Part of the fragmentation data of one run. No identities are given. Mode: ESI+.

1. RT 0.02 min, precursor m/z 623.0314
strong (>30%): 477.9857 540.0040 623.0317
medium (5-30%): 393.9644 413.9694 415.9658 455.9830 475.9896 541.0077 558.0150

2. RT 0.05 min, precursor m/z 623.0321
strong (>30%): 540.0041 623.0316
medium (5-30%): 393.9634 413.9717 415.9669 455.9835 475.9902 477.9855 541.0068 558.0145

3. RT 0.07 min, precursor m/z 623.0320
strong (>30%): 477.9850 540.0044 623.0325
medium (5-30%): 393.9637 413.9707 415.9663 455.9832 475.9909 541.0070 558.0154

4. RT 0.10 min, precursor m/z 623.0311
strong (>30%): 477.9856 540.0034 623.0330
medium (5-30%): 393.9647 413.9716 415.9679 455.9830 475.9890 541.0078 558.0162

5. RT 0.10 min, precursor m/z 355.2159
strong (>30%): 355.2150
weak (<5%): 119.0624 133.0757 155.0914 159.0978 353.1619

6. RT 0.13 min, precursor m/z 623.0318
strong (>30%): 477.9843 540.0036 623.0319
medium (5-30%): 393.9625 413.9701 415.9653 455.9825 475.9894 541.0065 558.0139

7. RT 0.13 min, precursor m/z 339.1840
strong (>30%): 339.1834
medium (5-30%): 107.0628 147.0612 159.0968 172.1016 183.1058 218.9740 241.0334 262.9183

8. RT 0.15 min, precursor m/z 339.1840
strong (>30%): 339.1804
medium (5-30%): 119.0593 125.0359 145.0818 180.0781 187.0907 190.0758 195.0865 253.1909 280.9256

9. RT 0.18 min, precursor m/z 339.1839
strong (>30%): 339.1847
medium (5-30%): 64.9464 121.0771 206.9168 282.9904

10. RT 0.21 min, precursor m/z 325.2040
strong (>30%): 182.9438 200.9563 218.9677
medium (5-30%): 154.9470 162.9738 183.9448 190.9704 208.9380 219.9681 220.9667

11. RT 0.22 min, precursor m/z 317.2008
strong (>30%): 182.9435 190.9697 200.9553 218.9680
medium (5-30%): 155.0593 162.9749 172.9583 192.9699 219.9691 220.9657

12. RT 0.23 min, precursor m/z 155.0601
strong (>30%): 109.0500 110.0576 155.0603
medium (5-30%): 95.0324 111.0632 137.0481
weak (<5%): 68.0181

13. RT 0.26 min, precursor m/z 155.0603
strong (>30%): 109.0499 110.0574 155.0602
medium (5-30%): 95.0326 111.0634 137.0480
weak (<5%): 68.0182

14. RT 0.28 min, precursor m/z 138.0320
strong (>30%): 92.0213 94.0370 138.0320
medium (5-30%): 65.0066 78.0041 79.0119 93.0290 96.0168 110.0337
weak (<5%): 136.0164

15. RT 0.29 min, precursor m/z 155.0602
strong (>30%): 109.0499 110.0577 155.0607
medium (5-30%): 95.0329 111.0635 137.0480
weak (<5%): 68.0174

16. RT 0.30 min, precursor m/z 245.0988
strong (>30%): 137.0483 186.0811 245.0995
medium (5-30%): 150.0567 151.0653 155.0598 184.0653 209.0750 212.1477 230.0746

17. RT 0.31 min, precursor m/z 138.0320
strong (>30%): 92.0214 94.0373 138.0320
medium (5-30%): 65.0071 78.0038 79.0115 93.0295 95.0411 96.0171 110.0341

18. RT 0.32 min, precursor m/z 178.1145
strong (>30%): 178.1146
medium (5-30%): 91.0249 121.0624 134.0707 135.0706 137.0829 146.0728 161.0887 176.1041 176.1205

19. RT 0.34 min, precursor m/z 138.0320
strong (>30%): 92.0217 94.0376 138.0316
medium (5-30%): 65.0060 78.0036 79.0106 93.0283 96.0171 110.0337
weak (<5%): 136.0151

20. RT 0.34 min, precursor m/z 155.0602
strong (>30%): 109.0500 110.0572 155.0602
medium (5-30%): 95.0324 111.0632 137.0474
weak (<5%): 68.0187

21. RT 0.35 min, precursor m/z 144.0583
strong (>30%): 144.0576
medium (5-30%): 77.0084 91.0263 103.0278 115.0290 116.0329 117.0317 128.0265 142.0419
weak (<5%): 105.0182

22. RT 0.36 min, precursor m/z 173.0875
strong (>30%): 144.0582
medium (5-30%): 90.8743 103.0278 130.0397 143.0507 145.0614 158.0613
weak (<5%): 114.0665 117.0410 155.0407

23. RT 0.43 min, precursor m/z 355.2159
strong (>30%): 355.2153
medium (5-30%): 105.0440 109.0373 119.0611 123.0577 137.0694 145.0780 149.0737 151.0566 161.0750

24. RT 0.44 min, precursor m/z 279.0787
strong (>30%): 92.0214 108.0184 124.0626 155.9899 186.0144 204.0268
medium (5-30%): 122.0469 125.0657 213.0974 279.0784

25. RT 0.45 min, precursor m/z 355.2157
strong (>30%): 355.2162
medium (5-30%): 107.0615 109.0743 121.0765 139.0523 145.0791 153.0632 157.0803 159.0959 353.1867

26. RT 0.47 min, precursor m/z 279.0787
strong (>30%): 92.0212 108.0183 124.0624 155.9904 186.0146 204.0267
medium (5-30%): 122.0479 125.0665 213.0965 279.0804

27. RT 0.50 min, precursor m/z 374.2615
strong (>30%): 374.2631
medium (5-30%): 107.0587 121.0782 131.0605 133.0784 147.0577 147.0939 157.0799 159.0937 177.0737

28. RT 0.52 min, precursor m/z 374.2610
strong (>30%): 374.2605
medium (5-30%): 109.0754 119.0597 133.0780 157.0782 161.0752 171.0963 173.0770 189.0749 356.2473

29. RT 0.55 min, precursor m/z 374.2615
strong (>30%): 374.2596
medium (5-30%): 105.0433 119.0612 133.0784 145.0794 157.0800 163.0555 169.0803 311.1942 356.2522

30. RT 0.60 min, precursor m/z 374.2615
strong (>30%): 356.2523 374.2599
medium (5-30%): 81.0411 105.0420 107.0620 119.0590 121.0749 131.0652 147.0597 159.0984

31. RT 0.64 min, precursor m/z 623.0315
strong (>30%): 477.9856 540.0047 623.0322
medium (5-30%): 331.9442 393.9637 413.9702 415.9658 455.9832 475.9896 558.0151

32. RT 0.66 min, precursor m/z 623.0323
strong (>30%): 540.0037 623.0312
medium (5-30%): 393.9631 413.9715 415.9659 455.9828 475.9895 477.9857 541.0063 558.0142

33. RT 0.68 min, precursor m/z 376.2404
strong (>30%): 376.2410
medium (5-30%): 107.0579 119.0606 121.0762 143.0625 145.0788 149.0750 159.0609 169.0828 209.1169

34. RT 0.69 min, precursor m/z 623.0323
strong (>30%): 540.0040 623.0318
medium (5-30%): 393.9637 413.9703 415.9653 455.9819 475.9907 477.9852 541.0046 558.0156

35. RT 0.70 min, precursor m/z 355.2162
strong (>30%): 355.2156
medium (5-30%): 93.0407 95.0590 135.0532 139.0518 143.0629 151.0538 159.0953 165.0676 191.0903

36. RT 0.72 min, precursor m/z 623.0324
strong (>30%): 477.9847 540.0048 623.0323
medium (5-30%): 393.9641 413.9705 415.9678 455.9833 475.9897 541.0076 558.0158

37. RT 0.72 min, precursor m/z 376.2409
strong (>30%): 376.2403
medium (5-30%): 107.0583 121.0760 131.0620 133.0780 145.0795 169.0803 183.0972 203.0886 358.2295

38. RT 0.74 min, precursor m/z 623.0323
strong (>30%): 477.9841 540.0045 623.0314
medium (5-30%): 331.9443 393.9641 413.9699 415.9668 455.9828 475.9901 558.0151

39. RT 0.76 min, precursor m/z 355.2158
strong (>30%): 355.2157
medium (5-30%): 91.0268 93.0428 95.0216 105.0434 121.0410 121.0758 145.0788 151.0526 153.0703

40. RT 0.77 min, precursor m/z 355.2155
strong (>30%): 355.2153
medium (5-30%): 99.0159 105.0433 133.0769 143.0646 145.0778 147.0934 157.0817 175.0923
weak (<5%): 119.0622

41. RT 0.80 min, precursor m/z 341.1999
strong (>30%): 341.1983
medium (5-30%): 98.0331 121.0771 133.0773 157.0806 183.0954 215.1257 258.1406 267.1930 339.1810

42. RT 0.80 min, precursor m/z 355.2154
strong (>30%): 355.2151
medium (5-30%): 91.0272 105.0435 107.0596 133.0770 157.0805 161.0748 163.0903
weak (<5%): 119.0614 143.0633

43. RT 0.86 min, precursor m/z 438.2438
strong (>30%): 276.1466
medium (5-30%): 164.0857 206.1001 207.1085 277.1501 346.2307 358.2297 360.2085 374.2239
weak (<5%): 361.2128

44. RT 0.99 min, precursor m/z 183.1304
strong (>30%): 72.0496
medium (5-30%): 84.9295 97.9414 97.9660 113.9378 118.9183 176.9634
weak (<5%): 152.0396

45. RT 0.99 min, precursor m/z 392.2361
strong (>30%): 203.0894 266.1260 314.1768 318.1942 332.2121 360.2072 392.2350
medium (5-30%): 133.0790 178.0423 236.1119

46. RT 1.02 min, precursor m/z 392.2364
strong (>30%): 119.0609 133.0779 135.0225 163.0538 180.0579 266.1268 314.1767 332.2122 360.2068 392.2363

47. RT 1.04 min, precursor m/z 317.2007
strong (>30%): 93.0424 105.0430 107.0597 119.0605 131.0617 133.0778 145.0789 157.0798 159.0959 161.0752

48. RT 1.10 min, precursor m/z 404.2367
strong (>30%): 358.2281
medium (5-30%): 119.0610 145.0782 171.0974 206.1008 359.2370 360.2352
weak (<5%): 105.0439 164.0885 207.1083

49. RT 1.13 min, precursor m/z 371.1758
strong (>30%): 371.1741
medium (5-30%): 119.0589 121.0751 133.0789 143.0666 145.0802 169.0772 355.1809 369.1615 369.2016

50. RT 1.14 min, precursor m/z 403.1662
strong (>30%): 358.2284
medium (5-30%): 133.0768 207.1092 359.2324 403.1668
weak (<5%): 110.0709 159.0600 161.0745 206.0980 401.1854

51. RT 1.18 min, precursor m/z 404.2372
strong (>30%): 358.2294
medium (5-30%): 119.0604 151.0539 346.2313 359.2324 360.2350 373.2537
weak (<5%): 192.0805 206.1048 234.1363

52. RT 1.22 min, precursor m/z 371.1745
strong (>30%): 371.1757
medium (5-30%): 93.0421 100.9427 107.0590 119.0628 121.0700 155.0647 157.0709 369.1537 369.1991

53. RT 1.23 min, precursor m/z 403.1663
strong (>30%): 369.1596 403.1660
medium (5-30%): 105.0451 257.0585 329.1313 346.2277 358.2307 370.1640 371.1700 401.1835

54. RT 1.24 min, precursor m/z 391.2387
strong (>30%): 389.1862 391.2386
medium (5-30%): 149.0384 161.0768 317.1644 343.1502 371.1765 373.1926 389.2234
weak (<5%): 119.0597

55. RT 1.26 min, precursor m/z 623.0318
strong (>30%): 477.9859 540.0038 623.0316
medium (5-30%): 331.9428 393.9644 413.9720 455.9826 475.9903 541.0058 558.0145

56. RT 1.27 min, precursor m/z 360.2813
strong (>30%): 121.0782 131.0610 133.0769 135.0569 143.0623 157.0792 161.0747 223.1342 301.1292 358.1971

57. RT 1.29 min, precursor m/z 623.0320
strong (>30%): 540.0038 623.0320
medium (5-30%): 331.9445 393.9645 413.9713 415.9674 455.9818 475.9905 477.9855 558.0148

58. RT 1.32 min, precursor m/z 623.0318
strong (>30%): 477.9848 540.0042 623.0310
medium (5-30%): 393.9636 413.9713 415.9665 455.9823 475.9896 541.0056 558.0143

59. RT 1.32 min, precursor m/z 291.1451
strong (>30%): 291.1460
medium (5-30%): 105.0440 107.0592 121.0764 133.0778 135.0941 145.0719 147.0919 159.0979 175.1258

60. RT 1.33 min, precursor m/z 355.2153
strong (>30%): 355.2151
medium (5-30%): 105.0436 133.0767
weak (<5%): 109.0390 131.0623 159.0960 171.0997 183.0967 301.1290 307.1097

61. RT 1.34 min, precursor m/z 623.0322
strong (>30%): 540.0040 623.0320
medium (5-30%): 331.9447 393.9640 413.9719 415.9657 455.9834 475.9899 477.9857 558.0157

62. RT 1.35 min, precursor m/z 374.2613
strong (>30%): 374.2614
medium (5-30%): 91.0261 93.0413 107.0600 119.0611 145.0779 157.0776 159.0964 356.2488 372.1786

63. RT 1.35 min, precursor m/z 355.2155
strong (>30%): 355.2158
medium (5-30%): 99.0156 131.0615 135.0568 147.0585 301.1302
weak (<5%): 95.0604 128.0371 145.0783 161.0769

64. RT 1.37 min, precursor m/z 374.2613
strong (>30%): 93.0428 105.0447 133.0788 145.0799 149.0768 161.1097 171.0991 247.9171 356.2468 374.2602

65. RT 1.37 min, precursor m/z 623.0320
strong (>30%): 477.9850 540.0037 623.0319
medium (5-30%): 393.9646 413.9695 415.9664 455.9810 475.9898 541.0064 558.0147

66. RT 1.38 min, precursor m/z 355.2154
strong (>30%): 355.2164
medium (5-30%): 81.0400 119.0602 131.0645 145.0788 339.1799
weak (<5%): 107.0598 151.0895 161.1110 187.1274

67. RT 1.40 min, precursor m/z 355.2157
strong (>30%): 355.2151
medium (5-30%): 105.0409 153.0717 161.0712 171.0966
weak (<5%): 95.0588 133.0761 149.0762 151.0531 169.0719

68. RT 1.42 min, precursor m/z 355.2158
strong (>30%): 355.2156
medium (5-30%): 105.0436 119.0613 133.0799 153.0703 159.0923 171.0965 179.0859 180.0758
weak (<5%): 157.0783

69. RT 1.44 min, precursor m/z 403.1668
strong (>30%): 369.1598
medium (5-30%): 341.2028 357.1558 358.1672 370.1619 371.1678 387.1672 401.1867 401.2270 403.1675

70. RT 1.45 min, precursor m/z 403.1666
strong (>30%): 369.1601
medium (5-30%): 119.0597 131.0596 187.0904 329.1241 341.1649 341.2050 357.1626 370.1638 371.1687

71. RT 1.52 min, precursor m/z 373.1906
strong (>30%): 371.1728 373.1894
medium (5-30%): 145.0797 149.0754 161.0753 275.1154 317.1279 327.1502 329.2021 355.1833

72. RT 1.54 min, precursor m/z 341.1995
strong (>30%): 341.2010
medium (5-30%): 79.0247 109.0389 119.0600 145.0781 147.0978 159.0991 161.0755 267.1953 339.1860

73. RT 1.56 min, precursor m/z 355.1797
strong (>30%): 355.1791
medium (5-30%): 107.0614 119.0598
weak (<5%): 91.0266 109.0746 121.0758 123.0556 128.0349 157.0821 173.1131

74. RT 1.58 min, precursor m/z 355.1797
strong (>30%): 355.1793
medium (5-30%): 93.0412 119.0595 121.0723 145.0769 149.0766 157.0808 159.0949 187.0601 353.1606

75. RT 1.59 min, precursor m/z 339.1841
strong (>30%): 81.0415 105.0407 119.0615 131.0602 133.0792 143.0630 147.0970 153.0772 156.0699 339.1845

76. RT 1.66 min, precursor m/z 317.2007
strong (>30%): 93.0416 105.0430 107.0597 119.0605 131.0620 133.0775 145.0794 147.0949 157.0800 161.0748

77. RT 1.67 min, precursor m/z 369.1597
strong (>30%): 369.1585
medium (5-30%): 107.0601 135.0566 161.0751
weak (<5%): 131.0621 139.0515 149.0380 157.0815 195.0954 229.9079

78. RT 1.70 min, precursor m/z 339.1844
strong (>30%): 105.0412 107.0596 121.0777 131.0631 133.0765 135.0967 145.0799 149.0730 165.0698 175.0915

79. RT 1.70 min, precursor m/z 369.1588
strong (>30%): 105.0436 369.1603
medium (5-30%): 95.0583 131.0617 133.0773 145.0797 151.0520 157.0776 159.0960 175.0902

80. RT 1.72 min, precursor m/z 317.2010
strong (>30%): 105.0434 107.0590 119.0605 133.0782 145.0789 157.0799 159.0963 161.0756 171.0971 175.0916

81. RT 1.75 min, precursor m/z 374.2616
strong (>30%): 374.2608
medium (5-30%): 107.0602 119.0600 121.0773 131.0608 133.0771 145.0796 147.0934 159.0963 372.1748

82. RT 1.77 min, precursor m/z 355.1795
strong (>30%): 355.1789
medium (5-30%): 93.0408 105.0420 119.0609 133.0769 153.0673 157.0800 159.0940 161.1120 169.0815

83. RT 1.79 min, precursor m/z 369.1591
strong (>30%): 369.1601
medium (5-30%): 131.0608
weak (<5%): 93.0422 95.0585 119.0610 137.0758 147.0924 165.0703 175.0898 217.1044

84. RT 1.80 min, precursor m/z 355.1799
strong (>30%): 355.1795
medium (5-30%): 93.0422 107.0590 121.0766 145.0783 171.0967
weak (<5%): 95.0579 109.0378 119.0620 189.0692

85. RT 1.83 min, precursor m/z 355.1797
strong (>30%): 355.1786
medium (5-30%): 107.0622 135.0573 143.0635 149.0705 157.0773 159.0954 161.0726 203.0522 275.1131

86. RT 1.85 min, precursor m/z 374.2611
strong (>30%): 374.2606
medium (5-30%): 93.0409 105.0414 107.0581 109.0767 119.0594 145.0778 157.0788 185.1118 372.1839

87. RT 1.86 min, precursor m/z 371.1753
strong (>30%): 369.1574 371.1751
medium (5-30%): 105.0418 119.0610 121.0794 147.0955 161.0738 171.0965 353.1670 369.1950

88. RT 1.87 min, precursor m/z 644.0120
strong (>30%): 325.2038 326.2056 327.2184 339.1859 341.1980 342.2017
medium (5-30%): 313.2005 328.2242 340.1853 644.0127

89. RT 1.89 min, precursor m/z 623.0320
strong (>30%): 540.0039 623.0317
medium (5-30%): 331.9447 393.9643 413.9722 415.9663 455.9828 475.9906 477.9858 558.0151

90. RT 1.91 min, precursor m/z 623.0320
strong (>30%): 477.9855 540.0047 623.0321
medium (5-30%): 393.9637 413.9702 415.9666 455.9827 475.9897 541.0059 558.0156

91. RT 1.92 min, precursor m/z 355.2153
strong (>30%): 355.2155
medium (5-30%): 119.0587 133.0778 341.1714 353.1612
weak (<5%): 107.0586 113.0363 137.0750 143.0621 199.0418

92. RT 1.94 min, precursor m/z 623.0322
strong (>30%): 540.0035 623.0322
medium (5-30%): 331.9442 393.9636 413.9695 415.9661 455.9830 475.9913 477.9853 558.0160

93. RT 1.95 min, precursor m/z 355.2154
strong (>30%): 355.2159
medium (5-30%): 119.0622 143.0660 157.0795 159.0948
weak (<5%): 79.0242 95.0231 135.0578 135.0948 353.1627

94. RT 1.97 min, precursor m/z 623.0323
strong (>30%): 540.0043 623.0316
medium (5-30%): 393.9631 413.9709 415.9666 455.9817 475.9891 477.9860 541.0072 558.0150

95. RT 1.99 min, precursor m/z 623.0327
strong (>30%): 477.9851 540.0038 623.0314
medium (5-30%): 393.9638 413.9698 415.9674 455.9844 475.9894 541.0057 558.0135

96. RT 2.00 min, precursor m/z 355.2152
strong (>30%): 355.2149
medium (5-30%): 105.0433 107.0608 133.0778
weak (<5%): 95.0571 109.0389 121.0396 135.0574 147.0934 171.0962

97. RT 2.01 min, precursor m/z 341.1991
strong (>30%): 339.1804 341.2000
medium (5-30%): 95.0224 107.0578 143.0630 147.0971 159.0981 161.0746 175.1304 177.1439

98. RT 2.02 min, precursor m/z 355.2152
strong (>30%): 355.2160
medium (5-30%): 93.0409 109.0389 119.0624 145.0786 159.0938 161.0749
weak (<5%): 107.0595 143.0644 157.0813

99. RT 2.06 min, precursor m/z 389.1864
strong (>30%): 387.2048 389.1844
medium (5-30%): 275.1137 341.1654 343.1450 358.2338 359.1766 371.1720 373.1956 387.1739

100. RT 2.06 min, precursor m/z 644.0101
strong (>30%): 325.2031 327.2191 341.2010 342.2017
medium (5-30%): 313.2004 315.1442 328.2267 339.1819 343.2103 644.0093

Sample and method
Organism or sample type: Sarcophyton glaucum
Mass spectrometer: maXis
Run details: material: soft coral tissue, dried; extract: dichloromethane-methanol (1:1); method: C18 reverse phase, ESI positive, maXis; genotype: clade D; latitude and longitude as deposited: 7.21 N, 134.38 E
Study: Sarcophyton coral samples from Palau
